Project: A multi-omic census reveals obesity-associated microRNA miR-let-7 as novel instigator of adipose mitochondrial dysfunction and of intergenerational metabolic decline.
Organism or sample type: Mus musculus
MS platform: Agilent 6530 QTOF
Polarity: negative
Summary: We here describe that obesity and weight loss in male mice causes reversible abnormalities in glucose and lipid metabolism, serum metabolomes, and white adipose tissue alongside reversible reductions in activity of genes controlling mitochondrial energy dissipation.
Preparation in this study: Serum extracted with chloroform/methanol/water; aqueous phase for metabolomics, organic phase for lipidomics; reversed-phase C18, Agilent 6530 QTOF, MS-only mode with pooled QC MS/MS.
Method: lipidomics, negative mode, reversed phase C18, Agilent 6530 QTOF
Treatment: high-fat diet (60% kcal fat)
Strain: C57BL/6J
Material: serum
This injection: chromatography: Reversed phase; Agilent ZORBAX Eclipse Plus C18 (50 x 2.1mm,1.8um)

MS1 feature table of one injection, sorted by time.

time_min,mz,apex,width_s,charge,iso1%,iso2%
13.02,531.008,1.5e3,17,-,-,-
13.02,800.020,1.1e3,38,-,-,-
13.02,1125.045,1.3e3,45,-,-,-
13.03,283.033,2.8e3,7,-,-,-
13.03,449.018,1.5e3,12,-,-,-
13.03,169.063,1.4e3,9,-,-,-
13.03,1094.985,1.2e3,31,-,-,-
13.03,359.182,1.2e3,3,-,-,-
13.04,487.305,1.7e3,82,-,-,-
13.04,209.003,1.7e3,4,-,-,-
13.04,547.018,1.3e3,95,-,-,-
13.05,695.012,1.8e3,21,-,-,-
13.05,376.100,1.1e3,5,-,-,-
13.06,113.073,2.7e3,3,-,-,-
13.06,650.993,1.4e3,35,-,-,-
13.06,303.004,1.2e3,4,-,-,-
13.07,155.029,2.0e3,3,-,-,-
13.07,217.122,1.8e3,15,-,-,-
13.07,174.003,1.3e3,47,-,-,-
13.07,382.135,1.2e3,6,-,-,-
13.07,198.041,1.1e3,3,-,-,-
13.07,504.999,1.9e3,18,-,-,-
13.07,465.015,1.6e3,102,-,-,-
13.07,181.065,1.3e3,2,-,-,-
13.07,286.182,1.1e3,5,-,-,-
13.07,483.137,1.1e3,9,-,-,-
13.08,1101.015,1.1e3,4,-,-,-
13.08,370.006,1.1e3,3,-,-,-
13.09,613.013,1.9e3,29,-,-,-
13.09,221.002,1.6e3,14,-,-,-
13.09,270.090,1.4e3,9,-,-,-
13.09,325.181,1.3e3,16,-,-,-
13.10,271.089,1.6e3,5,-,-,-
13.10,423.119,1.5e3,4,-,-,-
13.10,303.001,1.3e3,11,-,-,-
13.10,620.027,1.3e3,20,-,-,-
13.10,212.100,1.2e3,3,-,-,-
13.11,949.010,1.5e3,65,-,-,-
13.11,560.992,1.4e3,52,-,-,-
13.12,529.009,2.2e3,7,-,-,-
13.12,775.009,1.6e3,50,-,-,-
13.12,531.019,1.4e3,4,-,-,-
13.13,440.997,2.1e3,35,-,-,-
13.13,195.085,1.3e3,5,-,-,-
13.14,219.007,1.2e3,6,-,-,-
13.14,363.987,1.1e3,16,-,-,-
13.15,113.071,2.9e3,4,-,-,-
13.15,325.186,1.4e3,8,-,-,-
13.15,203.102,1.4e3,51,-,-,-
13.15,422.993,1.3e3,8,-,-,-
13.15,568.993,1.3e3,25,-,-,-
13.16,98.941,1.8e3,160,-,-,-
13.16,309.175,1.5e3,16,-,-,-
13.16,629.016,1.5e3,7,-,-,-
13.16,363.140,1.4e3,22,-,-,-
13.16,353.209,1.4e3,82,-,-,-
13.16,161.046,1.1e3,10,-,-,-
13.17,529.001,2.4e3,6,-,-,-
13.17,253.215,1.8e3,3,-,-,-
13.17,299.146,1.2e3,6,-,-,-
13.17,306.217,1.2e3,11,-,-,-
13.17,169.022,1.1e3,2,-,-,-
13.17,181.068,1.1e3,8,-,-,-
13.17,489.291,1.1e3,7,-,-,-
13.18,241.093,1.4e3,10,-,-,-
13.18,311.165,1.3e3,3,-,-,-
13.18,978.991,1.2e3,16,-,-,-
13.18,958.981,1.2e3,29,-,-,-
13.19,523.331,1.2e3,31,-,-,-
13.20,373.202,1.2e3,23,-,-,-
13.21,253.035,1.6e3,3,-,-,-
13.21,1080.987,1.2e3,65,-,-,-
13.21,303.004,1.1e3,13,-,-,-
13.21,283.030,2.9e3,5,-,-,-
13.22,776.615,1.2e3,48,-,-,-
13.24,319.233,1.5e3,3,-,-,-
13.24,1176.986,1.1e3,16,-,-,-
13.25,1012.987,1.3e3,66,-,-,-
13.25,299.145,1.2e3,5,-,-,-
13.25,478.990,1.2e3,23,-,-,-
13.26,100.999,2.3e3,32,-,-,-
13.26,629.023,1.4e3,25,-,-,-
13.26,382.134,1.3e3,30,-,-,-
13.26,449.025,1.3e3,4,-,-,-
13.26,170.008,1.2e3,10,-,-,-
13.27,202.032,1.4e3,25,-,-,-
13.28,359.000,2.1e3,3,-,-,-
13.28,978.996,1.4e3,27,-,-,-
13.28,221.006,1.3e3,11,-,-,-
13.28,445.990,1.2e3,22,-,-,-
13.28,1003.032,1.1e3,15,-,-,-
13.29,253.033,2.2e3,43,-,-,-
13.29,101.018,1.8e3,19,-,-,-
13.29,337.232,1.3e3,59,-,-,-
13.29,198.045,1.1e3,2,-,-,-
13.30,283.033,3.2e3,79,-,-,-
13.30,695.014,1.8e3,32,-,-,-
13.30,531.013,1.5e3,16,-,-,-
13.31,169.061,1.1e3,7,-,-,-
13.31,282.976,2.7e3,141,-,-,-
13.31,511.018,2.1e3,144,-,-,-
13.31,370.009,1.2e3,11,-,-,-
13.32,464.137,1.8e3,64,-,-,-
13.32,352.213,1.6e3,43,-,-,-
13.32,261.135,1.2e3,7,-,-,-
13.33,139.009,1.6e3,17,-,-,-
13.33,449.017,1.4e3,7,-,-,-
13.34,456.999,1.7e3,23,-,-,-
13.34,633.310,1.2e3,4,-,-,-
13.34,1031.000,1.1e3,6,-,-,-
13.35,225.025,2.1e3,21,-,-,-
13.35,1101.005,1.4e3,47,-,-,-
13.35,227.202,1.4e3,30,-,-,-
13.35,389.291,1.4e3,71,-,-,-
13.35,650.986,1.3e3,3,-,-,-
13.35,286.184,1.2e3,19,-,-,-
13.35,200.973,1.2e3,15,-,-,-
13.36,374.997,1.2e3,4,-,-,-
13.36,142.119,1.4e3,17,-,-,-
13.36,381.164,1.1e3,4,-,-,-
13.37,202.034,1.3e3,8,-,-,-
13.38,1119.028,1.5e3,31,-,-,-
13.38,410.314,1.3e3,83,-,-,-
13.38,284.268,1.1e3,39,-,-,-
13.39,276.993,2.5e3,28,-,-,-
13.39,958.986,1.2e3,18,-,-,-
13.40,146.970,1.6e3,91,-,-,-
13.40,775.012,1.6e3,11,-,-,-
13.40,881.036,1.1e3,12,-,-,-
13.41,358.995,1.9e3,8,-,-,-
13.41,373.204,1.4e3,6,-,-,-
13.41,401.131,1.2e3,39,-,-,-
13.41,958.975,1.1e3,5,-,-,-
13.42,581.393,1.3e3,70,-,-,-
13.43,198.977,2.5e3,30,-,-,-
13.43,529.008,2.5e3,13,1,35,-
13.43,225.028,1.8e3,2,-,-,-
13.43,422.997,1.2e3,9,-,-,-
13.43,374.995,1.2e3,9,-,-,-
13.43,303.000,1.2e3,5,-,-,-
13.44,523.001,2.1e3,98,-,-,-
13.44,356.967,1.4e3,14,-,-,-
13.44,226.983,1.3e3,24,-,-,-
13.44,400.145,1.3e3,36,-,-,-
13.44,394.979,1.2e3,17,-,-,-
13.44,309.177,1.1e3,4,-,-,-
13.44,1059.018,1.1e3,14,-,-,-
13.45,551.214,2.7e3,6,-,-,-
13.45,311.167,1.9e3,65,-,-,-
13.45,358.999,1.8e3,3,-,-,-
13.45,359.188,1.2e3,27,-,-,-
13.46,613.008,1.8e3,5,-,-,-
13.46,325.183,1.3e3,19,-,-,-
13.46,285.031,1.1e3,7,-,-,-
13.47,113.073,3.0e3,7,-,-,-
13.47,283.037,2.6e3,3,-,-,-
13.47,139.007,1.4e3,6,-,-,-
13.48,179.060,1.5e3,44,-,-,-
13.48,1177.781,1.2e3,81,-,-,-
13.48,286.187,1.1e3,12,-,-,-
13.49,289.023,1.4e3,6,-,-,-
13.49,486.992,1.4e3,42,-,-,-
13.49,445.989,1.3e3,53,-,-,-
13.49,793.013,1.3e3,3,-,-,-
13.49,198.044,1.3e3,8,-,-,-
13.50,800.023,1.3e3,29,-,-,-
13.50,947.024,1.2e3,29,-,-,-
13.50,221.002,1.1e3,9,-,-,-
13.50,620.033,1.1e3,3,-,-,-
13.51,155.029,1.7e3,12,-,-,-
13.51,309.170,1.5e3,7,-,-,-
13.52,483.134,1.2e3,29,-,-,-
13.53,299.142,1.4e3,6,-,-,-
13.54,693.006,2.4e3,47,-,-,-
13.55,464.136,1.8e3,28,-,-,-
13.55,389.288,1.2e3,5,-,-,-
13.55,359.187,1.2e3,22,-,-,-
13.55,363.250,1.2e3,38,-,-,-
13.56,531.013,1.3e3,13,-,-,-
13.56,446.207,1.3e3,10,-,-,-
13.56,198.041,1.3e3,6,-,-,-
13.56,422.135,1.2e3,4,-,-,-
13.56,221.005,1.2e3,5,-,-,-
13.57,633.225,2.2e3,6,-,-,-
13.57,930.987,1.6e3,138,-,-,-
13.57,446.202,1.5e3,9,-,-,-
13.57,997.012,1.3e3,21,-,-,-
13.57,227.204,1.2e3,5,-,-,-
13.58,547.016,1.2e3,10,-,-,-
13.59,449.031,1.5e3,4,-,-,-
13.59,363.987,1.3e3,47,-,-,-
13.59,212.095,1.1e3,5,-,-,-
13.60,611.006,2.5e3,35,-,-,-
13.60,203.032,2.0e3,25,-,-,-
13.60,449.022,1.7e3,12,-,-,-
13.60,985.007,1.2e3,7,-,-,-
13.60,375.179,1.9e3,145,-,-,-
13.60,568.996,1.5e3,11,-,-,-
13.61,527.992,1.4e3,45,-,-,-
13.61,1201.022,1.3e3,41,-,-,-
